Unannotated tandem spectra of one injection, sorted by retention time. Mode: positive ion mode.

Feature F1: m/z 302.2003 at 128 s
84.021 (160); 86.076 (999); 110.052 (127); 120.064 (212); 127.071 (156); 129.085 (224); 143.070 (134); 183.099 (164); 189.109 (167); 199.166 (222)

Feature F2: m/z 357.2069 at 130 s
84.062 (445); 86.077 (229); 95.055 (201); 110.053 (247); 127.070 (159); 143.102 (367); 155.067 (999); 173.078 (254); 209.087 (156); 247.100 (171)

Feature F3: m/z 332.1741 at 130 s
84.024 (364); 84.060 (387); 86.076 (999); 102.037 (378); 110.052 (369); 116.054 (241); 167.076 (254); 173.077 (230); 187.096 (239); 197.113 (211)

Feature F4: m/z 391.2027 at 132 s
86.076 (285); 120.064 (150); 164.091 (132); 189.073 (258); 212.118 (204); 230.127 (999); 307.155 (147); 308.165 (176); 309.175 (433); 355.183 (227)

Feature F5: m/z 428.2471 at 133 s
84.025 (174); 84.062 (244); 86.078 (367); 114.050 (503); 129.051 (193); 129.085 (247); 130.034 (345); 147.063 (859); 227.091 (377); 244.121 (999)

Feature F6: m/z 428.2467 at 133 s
84.024 (127); 86.077 (158); 110.052 (130); 115.071 (92); 130.033 (343); 147.061 (546); 157.119 (184); 227.091 (167); 244.118 (999); 245.120 (111)

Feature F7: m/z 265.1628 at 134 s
84.024 (81); 84.060 (201); 86.077 (999); 120.064 (73); 129.086 (150); 145.068 (55); 147.097 (95); 187.097 (133); 244.154 (173); 245.159 (52)

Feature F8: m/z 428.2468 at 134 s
86.040 (53); 86.077 (199); 114.048 (97); 129.086 (64); 130.033 (172); 147.062 (550); 157.118 (178); 227.090 (132); 244.119 (999); 245.120 (76)

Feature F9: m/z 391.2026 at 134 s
110.053 (100); 116.053 (154); 120.064 (135); 164.091 (156); 189.074 (206); 212.115 (168); 230.129 (999); 307.156 (252); 309.171 (152); 355.181 (164)

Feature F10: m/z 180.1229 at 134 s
84.061 (999); 84.939 (140); 86.078 (230); 97.950 (189); 102.077 (98); 124.015 (89); 144.035 (89); 147.098 (117); 148.949 (110); 155.961 (89)

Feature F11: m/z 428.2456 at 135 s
84.025 (48); 84.060 (87); 86.076 (190); 110.053 (74); 130.034 (225); 147.061 (582); 157.119 (119); 227.091 (128); 244.119 (999); 245.122 (109)

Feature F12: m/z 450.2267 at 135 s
84.060 (638); 86.040 (506); 110.052 (667); 129.085 (999); 136.058 (295); 225.110 (388); 322.169 (506); 405.206 (869); 433.197 (286); 450.226 (897)

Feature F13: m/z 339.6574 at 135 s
84.060 (292); 110.054 (863); 120.063 (999); 147.061 (575); 155.077 (421); 177.090 (484); 244.121 (296); 266.114 (519); 288.099 (278); 323.139 (529)

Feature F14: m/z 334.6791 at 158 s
86.077 (368); 125.054 (108); 141.087 (149); 156.087 (264); 167.068 (204); 184.094 (211); 195.064 (136); 201.111 (999); 212.092 (516); 229.144 (516)

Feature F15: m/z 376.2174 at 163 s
86.077 (351); 110.053 (77); 120.065 (767); 169.120 (68); 183.136 (257); 185.151 (111); 188.058 (71); 217.123 (200); 229.143 (999); 230.150 (123)

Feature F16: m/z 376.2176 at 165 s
86.077 (367); 120.064 (674); 121.066 (63); 183.137 (158); 185.151 (133); 217.122 (179); 229.144 (999); 230.147 (125); 245.118 (107); 279.164 (82)

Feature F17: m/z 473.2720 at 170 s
86.076 (134); 110.051 (43); 120.063 (113); 183.136 (69); 201.111 (39); 217.122 (448); 218.124 (44); 229.143 (999); 230.147 (223); 245.118 (70)

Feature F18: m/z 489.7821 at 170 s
86.076 (153); 173.114 (547); 226.108 (383); 229.144 (999); 326.201 (484); 327.202 (197); 340.154 (661); 341.156 (160); 425.250 (123); 453.240 (313)

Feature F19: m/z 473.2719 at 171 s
86.077 (111); 110.053 (64); 120.063 (112); 183.138 (104); 217.121 (358); 218.127 (77); 229.144 (999); 230.147 (184); 245.118 (82); 376.221 (61)

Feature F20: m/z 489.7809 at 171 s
86.077 (295); 173.115 (561); 201.110 (123); 226.108 (454); 229.144 (999); 326.197 (602); 327.200 (175); 340.156 (708); 425.248 (162); 453.242 (368)

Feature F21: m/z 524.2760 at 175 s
171.136 (536); 172.139 (126); 199.132 (240); 217.122 (78); 376.678 (535); 377.180 (163); 425.206 (999); 425.707 (506); 426.211 (117); 508.235 (163)

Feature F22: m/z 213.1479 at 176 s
84.062 (168); 86.077 (537); 100.056 (210); 114.074 (380); 140.127 (999); 154.058 (122); 169.128 (89); 171.097 (90); 185.151 (195); 211.136 (89)

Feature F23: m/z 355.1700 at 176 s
84.025 (344); 171.135 (999); 172.100 (477); 297.134 (696); 298.135 (344); 311.126 (549); 320.135 (344); 321.144 (348); 345.654 (474); 346.670 (549)

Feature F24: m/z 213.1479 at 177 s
82.045 (114); 84.059 (128); 86.076 (584); 114.023 (111); 125.971 (134); 140.128 (999); 141.130 (185); 168.125 (269); 185.152 (146); 213.150 (212)

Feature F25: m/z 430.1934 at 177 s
86.076 (118); 310.152 (329); 316.136 (97); 357.659 (67); 366.162 (86); 380.657 (999); 381.160 (479); 381.658 (72); 407.692 (87); 430.193 (406)

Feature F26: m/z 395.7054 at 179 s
86.077 (549); 120.063 (890); 155.065 (513); 217.122 (712); 229.142 (676); 233.113 (458); 245.123 (999); 261.111 (759); 302.144 (598); 318.138 (611)

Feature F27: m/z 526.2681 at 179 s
120.063 (162); 127.071 (222); 155.067 (474); 171.136 (260); 183.134 (160); 217.121 (236); 229.144 (999); 313.146 (180); 361.167 (231); 425.206 (279)

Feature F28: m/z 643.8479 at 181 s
86.076 (237); 199.094 (237); 213.112 (120); 227.091 (419); 342.175 (228); 344.174 (999); 345.182 (138); 455.261 (251); 583.327 (495); 584.327 (245)

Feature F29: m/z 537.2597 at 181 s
120.063 (803); 129.087 (891); 214.076 (767); 216.112 (752); 280.110 (639); 313.145 (829); 341.141 (618); 361.173 (999); 495.742 (695); 510.241 (669)

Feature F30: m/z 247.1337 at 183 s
103.037 (229); 105.051 (119); 113.018 (217); 119.053 (62); 120.064 (999); 124.066 (66); 132.064 (67); 156.075 (117); 174.115 (625); 202.114 (89)

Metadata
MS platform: maXis
Time: 72 h anaerobic incubation
Strain: Propionibacterium acnes HL007PA1
Run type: medium control
Medium: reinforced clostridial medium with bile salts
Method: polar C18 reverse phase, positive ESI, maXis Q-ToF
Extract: methanol
Project: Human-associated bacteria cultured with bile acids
